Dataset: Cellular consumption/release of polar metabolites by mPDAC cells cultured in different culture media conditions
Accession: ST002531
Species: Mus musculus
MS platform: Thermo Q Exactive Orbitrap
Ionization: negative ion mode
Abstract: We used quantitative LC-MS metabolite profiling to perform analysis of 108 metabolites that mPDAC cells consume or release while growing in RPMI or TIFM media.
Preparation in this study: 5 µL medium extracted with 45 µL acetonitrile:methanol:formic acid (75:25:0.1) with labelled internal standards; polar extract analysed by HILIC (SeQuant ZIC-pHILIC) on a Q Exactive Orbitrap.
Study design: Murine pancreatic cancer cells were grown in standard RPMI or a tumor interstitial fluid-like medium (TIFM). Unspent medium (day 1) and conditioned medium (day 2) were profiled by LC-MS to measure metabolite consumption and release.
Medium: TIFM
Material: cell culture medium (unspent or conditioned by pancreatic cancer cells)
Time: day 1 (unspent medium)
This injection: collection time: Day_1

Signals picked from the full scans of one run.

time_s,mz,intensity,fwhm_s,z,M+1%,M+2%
343,196.905,9.8e4,36,-,-,-
343,344.079,2.1e4,26,-,-,-
343,178.019,2.0e4,11,-,-,-
343,352.861,1.9e4,19,-,-,-
344,232.927,1.2e5,33,-,-,-
344,350.863,1.1e5,24,-,-,-
344,173.959,9.8e4,36,-,-,-
344,119.051,8.3e4,13,-,-,-
344,209.117,7.9e4,16,-,-,-
344,208.936,7.3e4,34,-,-,-
344,411.093,6.9e4,32,-,-,-
344,174.956,6.7e4,37,-,-,-
344,117.037,2.4e4,19,-,-,-
344,334.960,2.1e4,10,-,-,-
345,316.019,2.2e5,13,1,10,7
345,170.998,1.9e5,155,-,-,-
345,91.041,8.8e4,17,-,-,-
345,74.024,7.8e4,12,-,-,-
345,78.919,3.6e4,14,-,-,-
345,198.025,3.5e4,17,-,-,-
345,163.064,3.4e4,29,-,-,-
345,400.017,3.1e4,12,-,-,-
345,323.038,2.8e4,11,-,-,-
345,300.113,2.0e4,19,-,-,-
345,393.997,2.0e4,11,-,-,-
346,252.886,8.1e4,29,-,-,-
346,147.069,7.3e4,14,-,-,-
346,181.030,4.8e4,13,-,-,-
346,106.051,4.7e4,15,-,-,-
346,523.382,2.0e4,36,-,-,-
347,343.075,9.0e4,30,-,-,-
347,254.884,9.0e4,31,-,-,-
347,379.104,8.5e4,17,-,-,-
347,310.905,3.9e4,23,-,-,-
347,414.879,3.0e4,32,1,35,-
347,351.863,2.9e4,26,-,-,-
347,93.048,2.7e4,13,-,-,-
347,271.322,2.3e4,11,-,-,-
347,174.964,2.1e4,21,-,-,-
347,138.041,1.9e4,12,-,-,-
347,170.084,1.9e4,58,-,-,-
349,76.971,1.7e5,10,-,-,-
349,131.037,1.3e5,15,-,-,-
349,284.112,4.0e4,12,-,-,-
349,337.030,3.5e4,16,-,-,-
349,423.941,3.1e4,13,-,-,-
350,265.150,3.9e4,31,-,-,-
350,184.063,3.7e4,44,-,-,-
350,80.917,3.3e4,14,-,-,-
350,278.092,2.7e4,11,-,-,-
351,109.059,2.1e4,18,-,-,-
351,412.973,2.0e4,17,-,-,-
351,272.075,2.0e4,11,-,-,-
352,207.006,3.2e4,12,-,-,-
352,143.036,2.7e4,49,-,-,-
352,292.202,2.1e4,96,-,-,-
353,136.029,1.5e5,17,-,-,-
353,135.027,9.5e4,18,-,-,-
353,219.015,7.4e4,15,-,-,-
353,337.018,6.3e4,13,-,-,-
353,226.085,5.5e4,10,-,-,-
353,380.909,3.3e4,10,-,-,-
353,337.901,2.4e4,30,-,-,-
353,416.945,2.0e4,15,-,-,-
355,308.999,1.7e5,19,-,-,-
355,271.072,1.4e5,13,-,-,-
355,315.036,1.2e5,14,-,-,-
355,115.004,3.4e4,5,-,-,-
355,451.075,3.4e4,11,-,-,-
355,494.922,2.0e4,11,-,-,-
356,135.038,7.6e4,15,-,-,-
356,135.026,4.3e4,14,-,-,-
356,298.071,3.8e4,11,-,-,-
356,250.953,3.4e4,17,-,-,-
356,362.061,2.1e4,24,-,-,-
356,440.876,2.1e4,15,-,-,-
357,76.971,1.6e5,6,-,-,-
357,197.007,8.3e4,23,-,-,-
357,234.958,6.0e4,17,-,-,-
357,242.963,2.6e4,10,-,-,-
357,212.069,2.5e4,8,-,-,-
357,485.137,2.0e4,20,-,-,-
358,96.978,2.0e5,117,-,-,-
358,135.037,4.9e4,15,-,-,-
358,188.094,4.4e4,42,3,35,-
358,135.039,3.6e4,11,-,-,-
358,516.904,1.9e4,17,-,-,-
359,233.926,2.1e4,25,-,-,-
361,159.479,4.0e4,24,-,-,-
361,262.979,2.5e4,13,-,-,-
361,637.893,2.1e4,12,-,-,-
362,336.901,8.7e4,37,-,-,-
362,154.949,7.8e4,34,-,-,-
362,266.128,5.3e4,9,-,-,-
362,351.965,5.2e4,9,-,-,-
362,277.966,4.0e4,36,-,-,-
362,275.937,2.8e4,23,-,-,-
362,290.896,2.0e4,30,-,-,-
363,166.083,7.8e4,17,-,-,-
363,269.981,6.7e4,11,-,-,-
